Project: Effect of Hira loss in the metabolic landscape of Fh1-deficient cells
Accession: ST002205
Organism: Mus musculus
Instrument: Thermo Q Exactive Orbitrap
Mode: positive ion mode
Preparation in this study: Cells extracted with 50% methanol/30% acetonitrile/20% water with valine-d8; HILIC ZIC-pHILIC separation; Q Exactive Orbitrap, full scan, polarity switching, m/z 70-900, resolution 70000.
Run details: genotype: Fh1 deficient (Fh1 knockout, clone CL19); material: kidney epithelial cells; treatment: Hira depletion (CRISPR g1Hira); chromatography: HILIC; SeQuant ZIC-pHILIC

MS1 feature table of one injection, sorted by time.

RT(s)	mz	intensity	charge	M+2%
502	326.159	2.2e5	-	-
502	191.128	2.1e5	-	-
502	302.159	2.0e5	-	-
503	190.107	1.7e6	-	-
503	180.086	4.7e5	-	-
503	212.072	3.2e5	-	-
503	258.152	2.7e5	-	-
503	213.112	2.6e5	-	-
503	139.015	2.2e5	-	-
503	87.103	2.0e5	-	-
504	212.077	5.9e5	-	-
504	445.195	2.0e5	-	-
505	231.133	6.7e5	-	-
505	134.081	4.1e5	-	-
505	353.206	4.0e5	-	-
505	786.162	3.4e5	-	-
505	538.163	2.4e5	-	-
505	281.149	2.3e5	-	-
505	130.159	2.2e5	-	-
505	212.176	2.2e5	-	-
505	187.096	2.1e5	-	-
506	129.066	2.2e6	1	-
506	424.185	1.4e6	-	-
506	251.000	1.3e6	-	-
506	229.118	1.3e6	-	-
506	146.081	6.4e5	-	-
506	112.076	3.0e5	-	-
506	174.992	2.7e5	-	-
506	176.092	2.6e5	-	-
506	248.169	2.4e5	-	-
506	179.128	2.4e5	-	-
506	223.096	2.2e5	-	-
506	234.108	2.2e5	-	-
506	240.170	2.2e5	-	-
506	430.070	2.0e5	-	-
507	144.982	1.9e6	-	-
507	425.177	8.3e5	-	-
507	685.203	2.8e5	-	-
507	245.149	2.4e5	-	-
507	212.139	2.3e5	-	-
